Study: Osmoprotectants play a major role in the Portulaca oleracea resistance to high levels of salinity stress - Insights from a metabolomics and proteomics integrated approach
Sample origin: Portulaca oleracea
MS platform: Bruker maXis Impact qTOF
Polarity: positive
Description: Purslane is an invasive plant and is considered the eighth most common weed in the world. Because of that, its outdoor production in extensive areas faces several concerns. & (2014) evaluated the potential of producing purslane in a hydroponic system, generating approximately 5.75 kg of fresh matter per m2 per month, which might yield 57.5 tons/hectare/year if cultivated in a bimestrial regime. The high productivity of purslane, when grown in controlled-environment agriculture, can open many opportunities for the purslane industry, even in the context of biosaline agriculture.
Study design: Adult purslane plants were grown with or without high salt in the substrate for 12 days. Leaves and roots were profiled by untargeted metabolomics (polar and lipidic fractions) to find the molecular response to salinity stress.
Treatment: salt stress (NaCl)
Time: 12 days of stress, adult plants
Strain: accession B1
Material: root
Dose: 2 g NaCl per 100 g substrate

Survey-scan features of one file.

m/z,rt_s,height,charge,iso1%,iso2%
293.2,1045,1.3e3,-,-,-
482.4,1045,8.4e2,-,-,-
294.9,1045,2.3e3,-,-,-
797.7,1045,8.2e2,-,-,-
397.4,1046,8.2e2,-,-,-
810.7,1046,1.0e3,-,-,-
505.9,1046,8.3e2,-,-,-
307.2,1047,2.3e3,-,-,-
369.3,1047,1.2e3,-,-,-
700.8,1047,1.0e3,-,-,-
468.4,1047,8.5e2,-,-,-
339.3,1047,1.3e3,-,-,-
301.1,1047,8.9e2,-,-,-
830.7,1047,8.5e2,-,-,-
378.9,1048,1.0e3,-,-,-
356.9,1048,1.2e3,-,-,-
623.0,1048,8.2e2,-,-,-
327.2,1049,1.5e3,-,-,-
513.8,1049,9.8e2,-,-,-
758.9,1049,9.6e2,-,-,-
836.3,1049,8.5e2,-,-,-
308.2,1049,8.1e2,-,-,-
829.7,1050,1.1e3,-,-,-
739.5,1050,9.3e2,-,-,-
797.9,1051,8.1e2,-,-,-
845.7,1051,1.8e3,1,57,-
926.8,1051,1.4e3,-,-,-
836.7,1051,1.0e3,-,-,-
829.7,1052,1.4e3,-,-,-
369.3,1052,1.2e3,-,-,-
362.9,1052,1.5e3,-,-,-
797.2,1052,9.3e2,-,-,-
307.2,1053,2.0e3,-,-,-
874.8,1053,1.1e3,-,-,-
458.3,1053,8.3e2,-,-,-
294.9,1053,1.7e3,-,-,-
327.2,1053,1.6e3,-,-,-
923.0,1053,1.2e3,-,-,-
720.2,1053,1.2e3,-,-,-
758.6,1053,8.2e2,-,-,-
955.2,1054,1.0e3,-,-,-
433.3,1054,9.6e2,-,-,-
297.2,1054,8.6e2,-,-,-
838.6,1054,8.0e2,-,-,-
947.7,1055,1.1e3,-,-,-
829.7,1055,9.9e2,-,-,-
781.1,1055,9.6e2,-,-,-
378.9,1055,8.4e2,-,-,-
1042.2,1056,8.8e2,-,-,-
307.2,1056,2.1e3,-,-,-
926.8,1056,1.3e3,-,-,-
816.9,1056,1.1e3,-,-,-
441.3,1056,9.6e2,-,-,-
608.6,1056,8.7e2,-,-,-
897.7,1057,1.6e3,-,-,-
327.2,1057,1.1e3,-,-,-
948.7,1057,8.2e2,-,-,-
397.4,1057,1.0e3,-,-,-
531.9,1058,1.2e3,-,-,-
513.8,1058,1.0e3,-,-,-
489.8,1058,9.3e2,-,-,-
826.8,1058,9.6e2,-,-,-
868.1,1058,9.4e2,-,-,-
809.6,1058,8.6e2,-,-,-
855.7,1059,1.6e3,-,-,-
327.2,1059,1.3e3,-,-,-
361.0,1059,1.1e3,-,-,-
882.8,1059,9.2e2,-,-,-
983.7,1059,9.0e2,-,-,-
927.8,1059,1.3e3,1,49,-
629.6,1059,9.4e2,-,-,-
872.7,1060,1.7e3,-,-,-
751.5,1060,8.8e2,-,-,-
397.4,1060,8.1e2,-,-,-
777.9,1060,9.4e2,-,-,-
591.6,1061,9.8e2,-,-,-
294.9,1061,2.4e3,-,-,-
301.1,1061,1.1e3,-,-,-
873.7,1062,1.1e3,-,-,-
430.2,1062,1.1e3,-,-,-
856.7,1062,1.1e3,-,-,-
810.8,1062,1.1e3,-,-,-
1042.2,1062,8.3e2,-,-,-
664.5,1062,8.9e2,-,-,-
810.8,1063,1.3e3,-,-,-
839.1,1063,1.1e3,-,-,-
522.6,1063,9.0e2,-,-,-
327.0,1063,1.1e3,-,-,-
397.4,1063,1.1e3,-,-,-
831.7,1063,1.0e3,-,-,-
796.7,1063,8.9e2,-,-,-
867.6,1064,9.6e2,-,-,-
306.1,1065,2.3e3,-,-,-
424.9,1065,9.6e2,-,-,-
954.7,1065,9.4e2,-,-,-
835.9,1065,9.3e2,-,-,-
836.3,1065,8.2e2,-,-,-
915.8,1065,8.2e2,-,-,-
362.9,1066,1.2e3,-,-,-
293.2,1066,1.0e3,-,-,-
479.2,1066,9.4e2,-,-,-
926.2,1066,8.8e2,-,-,-
914.8,1067,1.1e3,-,-,-
836.8,1067,8.4e2,-,-,-
505.9,1068,9.4e2,-,-,-
983.7,1068,8.4e2,-,-,-
811.8,1068,9.2e2,-,-,-
839.1,1068,8.0e2,-,-,-
878.8,1069,1.7e3,1,46,-
780.6,1069,1.0e3,-,-,-
301.1,1069,1.0e3,-,-,-
925.7,1070,8.6e2,-,-,-
815.7,1070,8.6e2,-,-,-
810.7,1070,1.1e3,-,-,-
817.3,1070,8.0e2,-,-,-
397.4,1071,1.3e3,-,-,-
816.7,1071,9.3e2,-,-,-
430.9,1071,1.1e3,-,-,-
301.1,1071,1.1e3,-,-,-
664.5,1072,9.2e2,-,-,-
369.3,1072,1.4e3,-,-,-
324.2,1072,1.3e3,-,-,-
294.9,1073,2.0e3,-,-,-
453.8,1073,1.6e3,-,-,-
868.1,1073,9.1e2,-,-,-
700.8,1073,9.8e2,-,-,-
549.4,1073,9.6e2,-,-,-
327.2,1074,1.5e3,-,-,-
838.7,1074,9.2e2,-,-,-
723.0,1074,8.3e2,-,-,-
436.3,1075,1.5e3,-,-,-
923.0,1075,1.1e3,-,-,-
908.8,1075,1.0e3,-,-,-
897.1,1075,1.0e3,-,-,-
388.2,1075,9.4e2,-,-,-
587.4,1075,1.1e3,-,-,-
293.2,1075,1.0e3,-,-,-
898.7,1076,2.5e3,1,55,-
397.4,1076,1.3e3,-,-,-
461.4,1076,1.1e3,-,-,-
297.2,1076,9.2e2,-,-,-
960.9,1076,9.2e2,1,72,-
777.9,1077,1.0e3,-,-,-
522.6,1077,8.8e2,-,-,-
479.2,1077,8.6e2,-,-,-
848.8,1077,8.3e2,-,-,-
923.7,1077,2.1e3,1,65,-
907.8,1078,1.2e3,-,-,-
327.2,1078,1.0e3,-,-,-
368.4,1078,9.0e2,-,-,-
722.5,1078,8.5e2,-,-,-
739.9,1078,9.2e2,-,-,-
778.2,1079,9.8e2,-,-,-
681.5,1079,9.5e2,-,-,-
482.4,1079,9.3e2,-,-,-
377.3,1079,9.2e2,-,-,-
836.7,1079,9.1e2,-,-,-
838.8,1080,1.5e3,-,-,-
904.8,1080,1.3e3,-,-,-
356.9,1080,1.3e3,-,-,-
293.2,1080,1.1e3,-,-,-
327.2,1080,1.1e3,-,-,-
470.3,1080,8.7e2,-,-,-
664.5,1080,1.0e3,-,-,-
797.9,1080,9.3e2,-,-,-
550.6,1080,8.6e2,-,-,-
307.2,1081,2.3e3,-,-,-
294.9,1082,2.4e3,-,-,-
362.9,1082,1.4e3,-,-,-
809.6,1082,9.8e2,-,-,-
379.0,1082,9.1e2,-,-,-
797.7,1082,9.0e2,-,-,-
513.8,1082,9.4e2,-,-,-
549.4,1082,8.4e2,-,-,-
739.5,1083,1.1e3,-,-,-
293.2,1083,1.1e3,-,-,-
983.7,1083,9.8e2,-,-,-
855.8,1083,8.2e2,-,-,-
301.1,1083,1.7e3,-,-,-
654.3,1083,9.0e2,-,-,-
925.7,1084,9.0e2,-,-,-
954.7,1084,8.6e2,-,-,-
925.7,1084,8.4e2,-,-,-
307.2,1084,2.1e3,-,-,-
397.4,1084,1.0e3,-,-,-
361.0,1085,1.0e3,-,-,-
719.9,1085,8.1e2,-,-,-
294.9,1085,2.4e3,-,-,-
327.2,1085,1.4e3,-,-,-
430.9,1085,9.2e2,-,-,-
865.8,1085,8.5e2,-,-,-
438.4,1085,8.4e2,-,-,-
810.1,1085,8.0e2,-,-,-
324.2,1086,1.3e3,-,-,-
874.8,1086,8.5e2,-,-,-
874.9,1086,8.3e2,-,-,-
453.8,1086,1.0e3,-,-,-
897.7,1087,1.3e3,-,-,-
327.1,1087,1.1e3,-,-,-
301.1,1087,1.1e3,-,-,-
868.1,1087,9.3e2,-,-,-
294.9,1087,2.5e3,-,-,-
441.3,1087,9.6e2,-,-,-
433.3,1087,8.3e2,-,-,-
758.9,1087,8.3e2,-,-,-
362.9,1088,1.1e3,-,-,-
864.8,1088,9.8e2,-,-,-
623.0,1088,8.0e2,-,-,-
838.8,1089,1.3e3,-,-,-
307.2,1089,2.1e3,-,-,-
306.9,1089,1.1e3,-,-,-
859.7,1089,8.5e2,-,-,-
513.8,1090,1.0e3,-,-,-
362.9,1090,1.4e3,-,-,-
430.9,1090,1.0e3,-,-,-
723.0,1090,9.0e2,-,-,-
486.3,1091,9.0e2,-,-,-
397.4,1091,8.4e2,-,-,-
301.1,1091,1.3e3,-,-,-
378.9,1091,1.1e3,-,-,-
838.8,1091,9.0e2,-,-,-
369.4,1091,8.5e2,-,-,-
388.2,1092,1.0e3,-,-,-
294.9,1092,2.4e3,-,-,-
362.9,1092,1.2e3,-,-,-
368.9,1092,9.4e2,-,-,-
850.8,1093,9.8e2,-,-,-
867.6,1093,1.1e3,-,-,-
839.1,1093,8.6e2,-,-,-
984.2,1093,8.2e2,-,-,-
923.8,1094,1.3e3,-,-,-
836.3,1094,9.1e2,-,-,-
285.0,1095,1.5e3,-,-,-
327.2,1095,1.1e3,-,-,-
949.8,1095,8.5e2,-,-,-
339.3,1095,1.5e3,-,-,-
700.8,1095,9.7e2,-,-,-
294.9,1096,2.3e3,-,-,-
362.9,1096,1.5e3,-,-,-
430.9,1096,1.2e3,-,-,-
300.9,1097,1.5e3,-,-,-
928.8,1097,1.1e3,1,64,-
896.6,1097,9.1e2,1,64,-
885.7,1097,8.3e2,-,-,-
436.9,1097,8.5e2,-,-,-
323.1,1098,2.4e3,-,-,-
523.9,1099,8.7e2,-,-,-
301.1,1099,1.1e3,-,-,-
327.2,1100,1.2e3,-,-,-
316.9,1100,9.9e2,-,-,-
307.2,1102,1.7e3,-,-,-
453.8,1103,1.3e3,-,-,-
301.1,1103,1.1e3,-,-,-
379.0,1103,9.2e2,-,-,-
523.9,1103,9.1e2,-,-,-
297.9,1103,8.1e2,-,-,-
299.9,1103,8.0e2,-,-,-
294.9,1103,1.7e3,-,-,-
368.9,1104,1.0e3,-,-,-
323.1,1104,2.3e3,-,-,-
430.2,1104,1.0e3,-,-,-
923.0,1104,9.1e2,-,-,-
426.8,1105,8.8e2,-,-,-
327.2,1107,1.6e3,-,-,-
404.8,1110,1.2e3,-,-,-
371.3,1111,2.3e3,-,-,-
327.2,1111,1.5e3,-,-,-
306.9,1111,2.1e3,-,-,-
295.0,1111,1.3e3,-,-,-
301.1,1112,1.2e3,-,-,-
531.9,1113,8.8e2,-,-,-
382.8,1113,8.8e2,-,-,-
327.2,1113,1.9e3,-,-,-
509.8,1114,8.8e2,-,-,-
294.9,1115,1.8e3,-,-,-
513.8,1115,8.8e2,-,-,-
294.9,1116,1.5e3,-,-,-
368.9,1116,1.1e3,-,-,-
371.3,1118,2.0e3,-,-,-
384.9,1119,8.8e2,-,-,-
424.9,1119,9.2e2,-,-,-
436.8,1119,9.0e2,-,-,-
430.9,1120,8.6e2,-,-,-
473.8,1120,1.1e3,-,-,-
492.8,1120,8.0e2,-,-,-
327.2,1121,1.6e3,-,-,-
356.9,1121,8.0e2,-,-,-
388.3,1122,1.3e3,-,-,-
523.9,1122,9.8e2,-,-,-
323.1,1123,1.6e3,-,-,-
294.9,1123,1.2e3,-,-,-
531.9,1123,8.8e2,-,-,-
322.9,1125,1.0e3,-,-,-
301.1,1126,1.6e3,-,-,-
307.2,1127,1.4e3,-,-,-
294.9,1127,1.4e3,-,-,-
323.1,1128,1.7e3,-,-,-
306.1,1128,9.7e2,-,-,-
310.9,1129,9.8e2,-,-,-
294.9,1129,1.9e3,-,-,-
513.8,1130,8.5e2,-,-,-
327.2,1133,1.6e3,-,-,-
495.8,1133,9.2e2,-,-,-
485.8,1134,9.5e2,-,-,-
323.1,1134,1.6e3,-,-,-
430.9,1134,1.3e3,-,-,-
299.9,1134,1.1e3,-,-,-
471.8,1135,2.2e3,-,-,-
371.3,1136,2.2e3,-,-,-
301.1,1136,1.7e3,-,-,-
491.8,1136,1.4e3,-,-,-
310.9,1137,8.4e2,-,-,-
327.2,1137,2.3e3,-,-,-
471.9,1137,1.1e3,-,-,-
393.3,1138,8.9e2,-,-,-
285.0,1139,1.2e3,-,-,-
371.3,1139,1.7e3,-,-,-
371.3,1141,1.7e3,-,-,-
323.1,1141,1.5e3,-,-,-
424.9,1141,9.1e2,-,-,-
373.9,1141,8.0e2,-,-,-
306.1,1142,9.8e2,-,-,-
306.9,1143,8.8e2,-,-,-
316.9,1147,8.1e2,-,-,-
327.2,1147,1.7e3,-,-,-
323.1,1147,1.5e3,-,-,-
356.9,1147,1.4e3,-,-,-
294.9,1148,2.5e3,-,-,-
418.9,1149,8.4e2,-,-,-
548.4,1149,8.0e2,-,-,-
323.1,1150,1.9e3,-,-,-
373.9,1150,9.8e2,-,-,-
372.3,1151,8.2e2,-,-,-
301.1,1152,1.7e3,-,-,-
371.3,1152,2.2e3,-,-,-
327.2,1152,1.8e3,-,-,-
509.8,1153,1.2e3,-,-,-
506.8,1153,8.4e2,-,-,-
513.8,1154,8.8e2,-,-,-
293.2,1156,1.0e3,-,-,-
327.2,1156,1.9e3,-,-,-
301.1,1156,1.5e3,-,-,-
315.2,1156,8.8e2,-,-,-
371.3,1157,1.9e3,-,-,-
301.1,1158,1.3e3,-,-,-
430.9,1158,8.5e2,-,-,-
586.4,1159,9.2e2,-,-,-
323.1,1160,1.8e3,-,-,-
548.4,1160,8.2e2,-,-,-
468.4,1160,9.4e2,-,-,-
327.2,1161,1.7e3,-,-,-
523.9,1161,1.1e3,-,-,-
306.1,1161,8.6e2,-,-,-
323.1,1161,2.1e3,-,-,-
371.3,1162,2.3e3,-,-,-
327.2,1163,1.7e3,-,-,-
329.2,1164,2.1e3,-,-,-
531.8,1164,8.5e2,-,-,-
354.3,1165,8.2e2,-,-,-
371.3,1166,2.4e3,-,-,-
307.2,1166,2.1e3,-,-,-
323.1,1166,2.1e3,-,-,-
353.3,1166,9.3e2,-,-,-
327.2,1167,1.8e3,-,-,-
301.1,1167,1.7e3,-,-,-
424.9,1167,1.3e3,-,-,-
285.0,1168,2.0e3,-,-,-
301.1,1169,2.2e3,-,-,-
307.2,1169,1.8e3,-,-,-
431.2,1169,8.0e2,-,-,-
492.8,1170,9.0e2,-,-,-
432.3,1171,8.4e2,-,-,-
327.2,1171,1.5e3,-,-,-
372.9,1172,8.3e2,-,-,-
301.1,1173,1.7e3,-,-,-
372.3,1173,9.1e2,-,-,-
327.2,1174,1.7e3,-,-,-
323.1,1174,1.8e3,-,-,-
293.2,1174,1.2e3,-,-,-
327.2,1176,1.7e3,-,-,-
438.4,1176,9.8e2,-,-,-
301.1,1177,1.7e3,-,-,-
307.2,1178,1.8e3,-,-,-
430.9,1178,8.7e2,-,-,-
781.1,1178,8.3e2,-,-,-
923.0,1181,9.8e2,-,-,-
323.1,1182,2.2e3,-,-,-
307.2,1182,2.1e3,-,-,-
490.9,1182,8.2e2,-,-,-
285.0,1183,2.0e3,-,-,-
301.1,1183,1.6e3,-,-,-
438.4,1184,1.0e3,-,-,-
306.1,1184,8.6e2,-,-,-
327.2,1185,2.1e3,-,-,-
307.2,1185,1.9e3,-,-,-
301.1,1185,1.6e3,-,-,-
323.1,1188,2.1e3,-,-,-
301.1,1188,1.7e3,-,-,-
373.9,1189,8.7e2,-,-,-
838.6,1189,8.3e2,-,-,-
